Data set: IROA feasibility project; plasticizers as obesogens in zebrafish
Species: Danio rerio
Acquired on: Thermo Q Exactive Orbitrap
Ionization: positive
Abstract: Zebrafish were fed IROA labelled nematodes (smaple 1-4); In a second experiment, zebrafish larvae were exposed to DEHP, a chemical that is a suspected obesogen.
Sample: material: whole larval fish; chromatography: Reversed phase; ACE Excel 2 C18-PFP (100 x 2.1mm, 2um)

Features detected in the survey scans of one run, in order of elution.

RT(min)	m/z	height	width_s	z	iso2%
6.63	139.562	5.4e4	2	-	-
6.63	197.078	4.6e4	2	-	-
6.63	265.079	4.4e4	2	-	-
6.63	239.048	4.3e4	2	-	-
6.64	83.536	9.2e4	13	-	-
6.65	134.045	2.8e5	2	1	-
6.65	90.548	8.1e4	28	-	-
6.65	212.149	1.8e5	2	1	-
6.65	126.044	9.4e4	2	-	-
6.65	279.074	6.5e4	2	-	-
6.66	99.014	1.1e5	74	-	-
6.66	283.038	4.7e4	2	-	-
6.67	232.128	2.5e5	2	-	-
6.67	224.110	1.2e5	2	1	-
6.67	307.079	6.2e4	2	2	-
6.69	210.062	1.3e5	2	-	-
6.70	299.082	1.8e5	2	2	-
6.71	244.129	3.1e5	2	-	-
6.71	90.055	2.3e5	18	-	-
6.71	236.110	1.5e5	2	1	-
6.71	250.093	6.7e4	2	-	-
6.71	247.167	1.1e5	19	1	-
6.73	100.076	4.7e4	30	-	-
6.73	147.076	8.9e4	2	-	-
6.73	228.133	5.9e4	2	-	-
6.74	83.536	8.4e4	8	-	-
6.74	171.065	5.0e4	2	-	-
6.75	367.149	7.5e4	2	1	-
6.75	234.123	8.1e4	5	-	-
6.76	303.166	6.4e4	2	1	-
6.77	244.129	3.2e5	2	-	-
6.77	236.110	1.5e5	2	1	-
6.77	223.565	4.7e4	2	-	-
6.78	97.514	1.3e5	83	-	-
6.78	211.094	5.5e4	9	-	-
6.79	100.510	1.4e5	201	-	-
6.80	90.521	8.1e4	5	-	-
6.80	159.065	7.8e4	3	-	-
6.81	248.124	3.4e5	2	-	-
6.81	240.105	1.7e5	2	1	-
6.82	237.087	5.1e4	2	-	-
6.82	189.123	2.2e5	2	1	-
6.82	180.159	6.4e4	2	-	-
6.84	215.655	1.1e5	2	2	-
6.84	90.549	7.6e4	16	-	-
6.85	187.094	4.8e4	2	-	-
6.85	165.112	7.4e4	2	-	-
6.85	170.117	4.8e4	2	-	-
6.87	228.133	6.8e4	2	-	-
6.87	238.057	5.6e4	2	-	-
6.87	219.711	5.9e4	10	-	-
6.89	232.128	2.3e5	2	-	-
6.89	224.110	1.1e5	2	-	-
6.89	83.536	8.2e4	3	-	-
6.90	99.513	3.2e5	98	-	-
6.90	122.097	1.2e5	5	1	-
6.90	111.044	2.1e5	2	-	-
6.90	210.112	1.2e5	10	1	-
6.90	129.055	7.7e4	3	-	-
6.91	239.048	2.2e5	2	1	-
6.93	237.084	9.3e4	2	-	-
6.94	156.966	7.1e4	107	-	-
6.95	240.109	5.3e4	2	-	-
6.95	168.043	3.3e5	2	2	-
6.95	179.551	1.4e5	2	2	-
6.95	159.037	9.0e4	2	2	-
6.95	156.534	7.2e4	2	-	-
6.98	311.122	1.4e5	2	1	-
6.98	90.521	8.6e4	5	-	-
6.99	269.058	1.3e5	2	1	-
7.00	224.127	6.7e4	2	-	-
7.00	181.072	5.5e4	2	-	-
7.00	188.039	3.8e5	2	2	-
7.00	296.097	2.9e5	2	1	-
7.00	176.531	1.7e5	2	2	-
7.00	318.079	1.5e5	2	1	-
7.00	173.128	7.2e4	2	-	-
7.02	152.947	4.7e4	67	-	-
7.02	168.065	9.6e4	2	1	-
7.03	83.037	7.2e4	6	-	-
7.03	90.550	6.1e4	2	-	-
7.04	129.055	2.7e5	2	1	-
7.04	178.123	2.5e5	9	-	-
7.04	111.044	2.3e5	2	1	-
7.04	101.060	1.2e5	2	-	-
7.04	90.549	8.5e4	7	-	-
7.04	131.533	5.3e4	3	-	-
7.04	122.528	2.3e5	2	-	-
7.04	134.037	2.2e5	2	-	-
7.04	147.065	8.1e4	2	-	-
7.04	149.081	7.2e4	2	-	-
7.04	169.047	6.4e4	2	-	-
7.04	171.063	4.5e4	2	-	-
7.05	134.044	2.2e5	2	-	-
7.07	256.175	3.2e5	2	1	-
7.07	284.206	1.6e5	2	1	-
7.07	139.052	8.1e4	2	-	-
7.08	136.073	1.9e5	2	1	-
7.08	123.049	4.4e4	1	-	-
7.08	208.133	1.0e5	4	-	-
7.08	123.536	4.4e4	2	-	-
7.09	113.060	2.9e5	2	1	-
7.09	126.039	6.7e4	3	-	-
7.09	223.107	7.7e4	2	-	-
7.10	90.503	8.4e4	6	-	-
7.12	269.058	1.5e5	2	1	-
7.13	91.524	1.0e5	72	-	-
7.13	90.521	8.5e4	5	-	-
7.14	495.207	7.6e4	2	2	-
7.15	96.526	4.8e4	65	-	-
7.15	212.206	6.7e4	12	2	-
7.15	141.807	6.0e4	10	-	-
7.18	184.097	2.0e5	2	1	-
7.18	83.536	8.6e4	5	-	-
7.18	90.506	5.6e4	3	-	-
7.18	275.109	4.9e4	3	-	-
7.19	77.999	6.2e4	58	-	-
7.21	145.035	3.5e5	181	-	-
7.21	138.091	6.9e4	2	-	-
7.22	89.507	1.6e5	57	-	-
7.22	402.667	1.1e5	2	2	-
7.22	281.428	4.9e4	2	3	-
7.22	109.022	6.8e4	47	-	-
7.23	431.178	3.3e5	2	2	-
7.23	300.436	1.2e5	2	3	-
7.23	203.092	7.5e4	2	-	-
7.24	141.091	9.0e4	3	-	-
7.24	83.536	7.8e4	3	-	-
7.24	450.151	6.1e4	2	2	-
7.24	861.341	4.9e4	2	1	-
7.24	181.083	9.7e4	3	1	-
7.26	98.014	8.1e4	91	-	-
7.27	82.022	1.2e5	49	-	-
7.28	229.154	4.8e4	3	-	-
7.28	83.038	5.4e4	2	-	-
7.28	90.506	5.1e4	4	-	-
7.28	102.091	8.8e4	3	-	-
7.28	438.184	7.2e4	2	2	-
7.29	186.019	5.0e4	66	-	-
7.29	177.113	8.5e4	4	2	-
7.29	173.030	6.2e4	98	-	-
7.30	83.536	8.6e4	12	-	-
7.30	90.548	8.4e4	7	-	-
7.31	238.415	2.6e5	2	3	-
7.31	675.281	1.6e5	2	1	-
7.31	357.117	1.2e5	2	2	-
7.31	206.102	4.5e4	2	-	-
7.31	189.076	4.3e4	2	-	-
7.32	70.514	4.5e4	14	-	-
7.33	89.507	1.8e5	6	-	-
7.33	90.506	6.9e4	4	-	-
7.33	229.154	5.2e4	3	-	-
7.33	305.156	2.5e5	2	1	-
7.33	283.174	2.1e5	2	1	-
7.33	99.014	9.8e4	19	-	-
7.33	161.064	7.6e4	2	-	-
7.33	328.233	5.1e4	2	-	-
7.34	92.522	3.6e5	67	-	-
7.34	223.093	2.0e5	2	1	-
7.34	183.101	8.2e4	2	1	-
7.34	246.169	6.4e4	2	-	-
7.34	168.065	4.4e4	2	-	-
7.36	89.507	1.6e5	3	-	-
7.36	345.152	1.2e5	2	2	-
7.36	83.037	6.9e4	2	-	-
7.36	286.691	4.3e4	2	2	-
7.36	90.506	5.7e4	4	-	-
7.37	146.980	1.7e5	21	-	-
7.37	225.109	7.3e4	21	-	-
7.37	139.123	7.7e4	2	-	-
7.37	199.128	4.4e4	5	2	-
7.38	192.138	3.2e5	3	1	-
7.38	111.522	4.8e4	31	-	-
7.38	90.507	4.6e4	3	-	-
7.39	232.155	2.2e5	2	1	-
7.39	180.051	2.2e5	2	2	-
7.39	323.057	8.4e4	1	2	-
7.39	610.164	6.5e4	1	2	-
7.39	178.543	5.4e4	2	-	-
7.39	307.084	5.1e4	2	2	-
7.39	341.156	3.9e5	2	1	-
7.39	591.191	3.9e5	1	1	8
7.39	167.526	3.7e5	2	2	-
7.39	462.618	2.9e5	1	2	-
7.39	186.039	1.7e5	2	2	-
7.39	194.067	1.2e5	2	-	-
7.39	218.066	1.2e5	2	-	-
7.39	219.075	1.1e5	2	-	-
7.39	167.035	8.9e4	2	-	-
7.39	189.056	8.2e4	2	-	-
7.39	208.082	8.2e4	2	-	-
7.39	174.516	8.1e4	2	-	-
7.39	254.089	7.9e4	2	-	-
7.39	216.515	7.2e4	2	-	-
7.39	629.137	6.9e4	2	1	-
7.39	108.518	6.7e4	3	-	-
7.39	100.529	6.0e4	3	-	-
7.39	292.544	5.4e4	2	-	-
7.39	186.025	4.5e4	2	2	-
7.39	97.029	4.5e4	3	-	-
